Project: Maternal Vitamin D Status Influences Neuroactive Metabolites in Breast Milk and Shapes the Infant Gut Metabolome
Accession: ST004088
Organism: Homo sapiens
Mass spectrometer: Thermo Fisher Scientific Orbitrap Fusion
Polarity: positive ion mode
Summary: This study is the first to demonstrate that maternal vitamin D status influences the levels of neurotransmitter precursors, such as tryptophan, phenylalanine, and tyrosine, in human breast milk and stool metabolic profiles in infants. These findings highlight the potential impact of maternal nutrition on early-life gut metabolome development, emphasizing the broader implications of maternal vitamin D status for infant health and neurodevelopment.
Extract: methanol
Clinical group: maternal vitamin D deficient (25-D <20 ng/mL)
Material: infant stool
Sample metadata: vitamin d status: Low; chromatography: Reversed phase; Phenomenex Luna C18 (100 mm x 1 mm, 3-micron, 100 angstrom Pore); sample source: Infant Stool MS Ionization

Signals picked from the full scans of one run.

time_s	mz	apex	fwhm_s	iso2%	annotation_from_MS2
743	205.0794	2.5e5	9	7
750	198.0583	7.3e5	7	4	C9H12NO2S+
750	564.3581	2.4e5	9	6	C24H54NO13+
750	547.3318	2.2e5	9	-	C24H51O13+
750	592.3894	1.5e5	9	6
758	113.9637	3.1e5	21	-
772	222.1852	3.1e5	7	-	C14H24NO+
772	186.9562	4.5e5	36	-
779	167.0703	3.8e5	7	-	C9H11O3+
779	253.1508	1.8e5	8	-
779	179.0637	1.9e5	13	5
782	186.9562	4.3e5	3	-
785	113.9637	3.0e5	10	-
785	186.9562	4.4e5	9	-
790	113.9637	2.9e5	35	-
802	186.9562	4.2e5	11	-
810	206.0812	1.6e5	7	-	Indolelactic acid, C11H11NO3 [M+H]+
822	186.9562	4.4e5	20	-
824	113.9637	2.9e5	7	-
830	113.9637	2.8e5	22	-
836	358.2588	1.3e5	16	-
840	257.1531	1.1e6	8	-
841	312.2168	2.0e5	8	-	C17H30NO4+
841	257.6550	2.9e5	9	-
843	146.0600	7.0e5	7	-	C9H8NO+
851	113.9637	2.6e5	3	-
853	186.9562	4.4e5	22	-
860	309.2271	1.6e5	13	-	C15H33O6+
863	186.9562	4.4e5	43	-
869	155.0468	1.6e5	8	-
870	183.0780	1.1e6	8	-	C6H15O4P [M+H]+
876	113.9637	2.7e5	2	-
882	389.2684	5.1e5	8	-	C24H37O4+
882	371.2575	4.5e5	9	4
883	171.1491	4.0e5	10	-
883	407.2790	2.6e5	8	4
890	148.0869	1.9e5	12	-	C8H10N3+
896	251.1641	1.7e5	8	-	C15H23O3+
897	113.9637	2.6e5	15	-
904	186.9562	4.4e5	25	-
907	113.9637	2.6e5	155	-
910	154.9902	2.5e5	406	-
915	386.2892	3.9e6	8	2
919	111.0203	1.8e5	172	-
924	371.2576	2.6e5	8	-
925	186.9562	4.1e5	5	-
926	136.0215	3.7e6	6	-
928	138.0173	2.9e5	4	-
929	136.0215	7.2e6	2	-
930	136.0214	8.7e6	2	-
931	144.1382	2.6e5	9	-
932	138.0172	4.4e5	3	-
934	136.0214	1.1e7	5	4
934	137.0247	8.0e5	17	-
936	136.0214	1.0e7	5	-
937	344.2795	1.3e5	7	-
941	186.9562	4.1e5	27	-
948	373.2734	4.3e5	9	4
950	355.2631	3.0e5	9	-
951	136.0215	3.4e6	9	-
954	485.2674	2.8e5	8	4
954	455.3362	1.4e5	9	5
954	419.3153	1.4e5	12	-	C26H43O4+
956	337.1981	2.7e5	8	-
960	389.2684	1.8e5	8	-	C24H37O4+
963	538.3368	2.2e5	8	-	C29H48NO8+
964	186.9562	4.2e5	18	-
967	318.3001	5.9e5	8	-
971	510.3419	1.4e5	8	7
971	392.2793	2.9e5	8	3
973	303.0583	2.9e5	91	-
976	139.0753	1.8e5	14	-
981	355.2631	2.1e5	8	-	C24H35O2+
985	186.9562	4.2e5	12	-
986	300.2896	3.9e5	9	-
989	236.2220	1.8e5	12	-
991	191.1640	3.1e6	10	1	C10H23O3+
991	213.1459	2.1e6	10	1
991	115.1117	3.2e5	9	-
991	173.1536	3.2e5	9	-
991	290.0810	2.2e5	10	-
1002	370.2045	2.1e5	10	5
1003	407.2789	1.3e5	9	-
1003	302.3053	1.5e5	9	-
1004	372.3103	1.4e5	7	-
1007	186.9562	5.1e5	16	-
1012	158.9613	4.9e5	356	-
1021	186.9562	5.1e5	16	-
1022	343.2954	1.4e5	8	-	C19H39N2O3+
1023	156.9907	1.4e5	84	-
1028	409.2946	2.9e5	8	5
1029	373.2734	5.2e5	9	4
1029	355.2631	1.3e5	9	-
1030	555.3518	2.1e5	9	8
1034	403.3204	1.7e5	9	-
1035	192.1383	1.5e5	9	-	C12H18NO+
1036	186.9562	5.1e5	13	-
1039	169.9773	1.8e5	584	-
1041	181.1223	1.9e5	9	-
1045	186.9562	5.2e5	14	-
1057	373.2729	1.1e7	10	3
1057	355.2625	4.5e6	9	3
1057	391.2835	1.7e6	10	-
1057	426.3209	6.3e5	11	4	cholic acid, C24H40O5 [M+NH4]+
1057	244.6378	1.6e5	11	-
1057	437.2544	1.5e5	10	-
1059	247.1216	1.3e5	12	-
1062	158.1539	3.2e5	10	-
1074	400.3416	1.1e6	8	-	CAR 16:0, C23H45NO4 [M+H]+
1078	186.9562	5.1e5	18	-
1078	111.0203	2.8e5	150	-
1078	249.2060	1.4e5	10	-
1083	156.9907	1.4e5	108	-
1083	186.9562	5.2e5	57	-
1085	370.2045	2.0e5	10	5
1094	426.3574	3.5e5	9	4	CAR 18:1, C25H47NO4 [M+H]+
1103	111.0203	2.8e5	19	-
1125	190.1339	2.0e5	11	-
1125	209.1536	1.8e5	15	-
1126	111.0203	2.8e5	21	-
1135	311.1852	2.3e5	10	-	C17H27O5+
1139	111.0203	2.8e5	44	-
1139	186.9562	4.8e5	14	-
1142	327.0079	9.3e5	11	94
1142	331.0021	2.8e5	11	12
1151	428.3729	2.4e5	9	-
1153	236.1063	1.3e5	10	-
1154	376.2586	1.0e7	9	2	C21H34N3O3+
1155	393.2850	2.8e6	11	2
1155	398.2409	7.0e5	12	3
1155	421.3168	6.7e5	19	-
1155	237.1065	2.0e5	10	-
1157	182.0092	6.9e5	12	9
1160	186.9562	4.2e5	9	-
1163	186.9562	4.6e5	5	-
1171	186.9562	4.8e5	49	-
1172	111.0203	2.8e5	3	-
1181	415.2113	1.7e5	10	5
1199	198.1852	4.9e5	9	1
1206	357.2785	1.3e6	9	4
1206	375.2890	3.5e5	10	4
1221	186.9562	4.4e5	7	-
1227	186.9562	4.3e5	10	-
1232	111.0203	3.0e5	32	-
1233	186.9562	4.2e5	12	-
1288	186.9562	3.5e5	117	-
1310	111.0203	3.1e5	66	-
1320	496.3390	1.1e6	12	-	LPC 16:0, C24H50NO7P [M+H]+
1320	136.0216	1.7e5	22	-
1321	497.3425	3.1e5	12	-
1330	237.2213	2.6e5	10	-
1330	255.2316	1.4e6	10	1	C16H31O2+
1343	136.0216	1.6e5	6	-
1343	267.1719	2.4e5	10	-
1348	139.9879	2.5e5	14	-
1348	211.1805	1.7e5	10	-
1350	111.0203	3.2e5	15	-
1358	136.0216	1.6e5	33	-
1360	235.1692	2.9e5	12	-
1373	158.9613	1.9e5	24	-
1375	111.0203	3.2e5	21	-
1381	111.0203	3.5e5	24	-
1382	136.0216	1.5e5	40	-	C7H6NS+
1385	129.0546	1.3e5	18	-
1402	281.2474	4.1e5	10	-	C18H33O2+
1402	263.2369	1.8e5	10	-
1403	111.0203	3.2e5	6	-
1409	399.2503	3.9e5	10	2	C18H40O7P+
1411	269.2474	3.9e5	9	2
1418	136.0216	1.4e5	8	-	C7H6NS+
1422	313.1433	1.6e5	12	-	C19H21O4+
1423	373.3217	3.3e5	565	-
1426	136.0216	1.4e5	2	-
1428	136.0216	1.5e5	5	-
1432	129.0546	1.3e5	14	-
1435	136.0216	1.3e5	9	-
1435	139.9879	2.5e5	111	-
1437	111.0203	3.4e5	33	-
1442	111.0203	3.3e5	6	-
1442	136.0216	1.4e5	18	-
1443	129.0546	1.4e5	16	-
1445	112.0180	1.3e5	11	-
1446	149.0233	1.4e5	5	-
1451	279.1590	3.6e5	12	-
1452	149.0233	2.4e5	10	-
1454	111.0203	3.6e5	15	-
1462	112.0180	1.4e5	7	-
1463	111.0203	3.5e5	5	-
1464	129.0546	1.3e5	56	-
1466	136.0216	1.3e5	4	-
1468	136.0216	1.3e5	35	-	C7H6NS+
1470	139.9879	2.5e5	17	-
1473	111.0203	3.5e5	18	-
1476	524.3702	7.8e5	12	6	LPC 18:0, C26H54NO7P [M+H]+
1486	398.2196	1.9e5	23	-
1487	283.2533	2.7e5	4	-
1489	227.2005	2.4e5	12	-	C14H27O2+
1489	199.1693	2.3e5	6	-
1489	283.2627	3.9e7	12	2
1489	265.2522	4.7e6	11	2	C18H33O+
1489	247.2420	8.0e5	11	2	C18H31+
1489	301.2736	3.2e5	10	-	C18H37O3+
1489	213.1849	2.4e5	12	-	C13H25O2+
1489	185.1536	1.8e5	12	-
1489	209.1900	1.4e5	12	-
1489	195.1743	1.4e5	12	-
1489	181.1587	1.4e5	12	-
1490	601.5374	1.5e7	8	6
1492	283.2553	2.2e5	5	-
1501	111.0203	2.7e5	7	-
1522	139.9879	2.5e5	59	-
1522	466.3287	1.9e5	11	-	C23H48NO6P [M+H]+
1525	111.0203	3.3e5	17	-
1532	136.0216	1.4e5	26	-	C7H6NS+
1538	144.9821	1.3e5	6	-
1541	124.0870	1.4e5	30	-	C6H10N3+
1545	136.0216	1.4e5	15	-	C7H6NS+
1553	144.9821	1.3e5	9	-
1558	136.0216	1.3e5	3	-
1559	111.0203	3.3e5	8	-
1559	144.9821	1.3e5	2	-
1563	144.9821	1.4e5	7	-
1563	139.9879	2.3e5	16	-
1563	124.0869	1.6e5	17	-	C6H10N3+
1565	297.2788	1.5e5	9	-
1566	136.0216	1.3e5	10	-
1566	124.0869	1.4e5	3	-
1567	111.0203	3.3e5	8	-
1572	124.0869	1.6e5	6	-	C6H10N3+
1578	139.9879	2.3e5	56	-
1578	144.9821	1.5e5	12	-
1585	144.9821	1.5e5	7	-
1585	136.0216	1.4e5	16	-	C7H6NS+
1588	111.0203	3.2e5	5	-
1588	144.9821	1.5e5	3	-
1589	136.0216	1.3e5	4	-
1592	124.0869	1.7e5	21	-	C6H10N3+
1595	144.9821	1.7e5	15	-
1595	136.0216	1.4e5	7	-
1597	111.0203	3.3e5	12	-
1599	124.0869	1.7e5	5	-	C6H10N3+
1607	111.0203	3.2e5	7	-
1607	144.9821	1.6e5	4	-
1608	136.0216	1.4e5	14	-	C7H6NS+
1610	393.2973	4.2e5	176	-
1610	144.9821	1.7e5	11	-
1611	124.0869	1.7e5	10	-
1617	111.0203	2.9e5	3	-
1618	136.0216	1.4e5	5	-
1622	111.0203	3.0e5	6	-
1622	144.9821	1.8e5	14	-
1626	111.0203	2.9e5	8	-
1627	111.0203	2.8e5	1	-
1628	136.0216	1.3e5	4	-
1631	111.0203	2.7e5	2	-
1631	124.0869	1.9e5	21	-
1632	136.0216	1.5e5	5	-
1632	139.9879	2.0e5	5	-
1636	111.0203	2.8e5	10	-
1639	139.9879	1.9e5	6	-
1643	136.0215	1.6e5	2	-
1644	139.9879	1.7e5	3	-
1645	111.0203	2.8e5	5	-
1646	139.9879	1.7e5	4	-
1647	124.0869	2.0e5	12	-
1647	136.0216	1.6e5	5	-
1648	124.0869	1.8e5	4	-
1652	111.0204	2.6e5	4	-
1652	144.9821	1.9e5	35	-
1652	124.0869	2.0e5	11	-
1653	139.9879	1.6e5	5	-
1654	136.0216	1.5e5	4	-	C7H6NS+
1656	139.9879	1.7e5	2	-
1658	111.0203	2.5e5	4	-
1660	139.9879	1.5e5	7	-
1662	111.0203	2.3e5	6	-
1666	139.9879	1.5e5	3	-
1669	111.0203	2.5e5	5	-
1669	124.0869	2.2e5	11	-
1671	139.9879	1.4e5	7	-
1671	136.0216	1.6e5	3	-	C7H6NS+
1675	111.0203	1.9e5	4	-
1676	136.0216	1.7e5	7	-	C7H6NS+
1677	111.0203	2.1e5	6	-
1680	144.9821	2.1e5	4	-
1685	124.0869	2.2e5	6	-
1685	111.0203	2.1e5	5	-
1686	136.0216	1.9e5	12	-	C7H6NS+
1694	124.0869	2.3e5	5	-
1694	144.9821	2.1e5	19	-
1694	136.0215	2.0e5	6	-	C7H6NS+
1695	111.0203	1.8e5	6	-
1698	124.0869	2.0e5	4	-
1699	111.0204	1.4e5	3	-
1700	338.3417	1.4e5	13	-
1701	601.4851	2.1e6	13	-
1704	136.0215	2.4e5	3	-	C7H6NS+
1704	124.0869	2.3e5	2	-
1707	124.0869	2.3e5	5	-
1707	111.0203	1.6e5	5	-
1711	603.4821	1.6e5	13	-
1714	111.0203	1.4e5	4	-
1719	111.0203	1.4e5	4	-
1720	136.0215	3.1e5	18	-	C7H6NS+
1720	144.9821	2.3e5	19	-
1728	124.0869	2.3e5	9	-	C6H10N3+
1729	601.4853	1.1e6	3	10
1729	136.0215	3.1e5	8	-	C7H6NS+
1733	111.0203	1.8e5	10	-
1734	136.0215	3.9e5	3	-
1744	136.0215	4.2e5	5	-
1744	144.9821	2.3e5	12	-
1746	136.0215	3.3e5	3	-
1747	111.0203	1.5e5	7	-
1754	124.0869	2.5e5	14	-
1754	111.0203	1.7e5	3	-
1755	393.2975	4.7e5	16	3
1759	111.0203	1.6e5	9	-
1764	602.4880	3.6e5	9	-
1764	124.0869	2.5e5	3	-
1765	111.0203	1.8e5	6	-
1766	136.0215	3.8e5	5	-
1766	144.9821	2.2e5	15	-
1769	136.0215	3.7e5	2	-	C7H6NS+
1769	124.0869	2.4e5	4	-
1771	111.0203	1.9e5	5	-
1774	136.0215	3.6e5	4	-
1775	111.0203	1.7e5	4	-
1780	136.0215	3.5e5	4	-
1781	124.0869	2.7e5	8	-
1781	144.9821	2.4e5	6	-
1781	111.0203	2.0e5	4	-
1782	144.9821	2.5e5	11	-
1782	111.0203	2.4e5	1	-
1786	111.0203	1.8e5	6	-
1788	124.0869	2.7e5	4	-
1793	124.0869	2.3e5	3	-
1793	111.0203	2.1e5	3	-
1797	601.4855	9.5e5	26	9
1797	433.2983	3.6e5	15	9
1797	139.9879	1.4e5	6	44
1799	124.0869	2.5e5	3	-
1799	144.9821	2.2e5	12	-
1799	111.0203	1.6e5	3	-
1803	111.0203	2.4e5	4	-
1805	124.0870	1.9e5	1	-
1806	139.9879	1.5e5	4	-
1807	136.0215	4.3e5	9	-
1808	144.9821	2.2e5	13	-
1808	111.0204	2.0e5	2	-
1810	124.0869	2.5e5	5	-
1816	111.0204	1.4e5	2	-
1818	124.0869	2.7e5	3	-
1818	111.0203	2.5e5	2	-
1818	136.0215	4.2e5	5	-	C7H6NS+
1819	124.0869	2.5e5	5	-
1821	136.0215	3.3e5	5	-	C7H6NS+
1827	111.0203	1.7e5	2	-
1828	139.9879	1.6e5	5	-
1828	124.0870	2.2e5	3	-
1831	139.9879	1.5e5	5	-
1832	111.0203	2.3e5	6	-
1835	124.0869	2.6e5	3	-
1838	136.0215	4.0e5	8	-
1838	111.0203	2.9e5	4	-
1839	124.0869	2.3e5	5	-
1842	139.9879	2.0e5	2	-
1844	136.0215	5.9e5	3	-
1844	602.4880	4.3e5	3	-
1844	111.0203	3.9e5	2	-
1844	144.9821	2.8e5	34	-
1844	139.9879	1.7e5	3	-
1846	124.0869	3.5e5	8	-
1849	136.0215	3.6e5	3	-
1853	111.0204	2.0e5	3	-
1854	124.0869	2.6e5	4	-
1854	601.4855	8.0e5	6	-
1854	111.0203	3.7e5	3	-
1855	136.0215	4.6e5	7	-
1855	139.9879	1.6e5	3	-
1856	124.0869	2.3e5	2	-
1859	139.9879	1.7e5	4	-
1861	111.0203	3.3e5	4	-
1861	124.0870	2.4e5	4	-
1862	136.0215	4.6e5	6	-
1864	136.0215	4.6e5	6	-
1864	111.0203	3.4e5	2	-
1864	124.0869	2.8e5	6	-
1864	144.9821	2.2e5	3	-
1865	111.0203	2.7e5	5	-
1868	139.9879	1.8e5	2	-
1868	136.0217	2.1e5	3	-
1869	139.9879	1.8e5	1	-
1872	124.0869	2.5e5	4	-
1872	111.0203	2.5e5	3	-
1877	136.0216	2.6e5	4	-
1877	111.0203	2.0e5	2	-
1881	602.4881	3.3e5	3	-
1881	144.9821	2.8e5	20	-
1882	136.0216	3.5e5	4	-
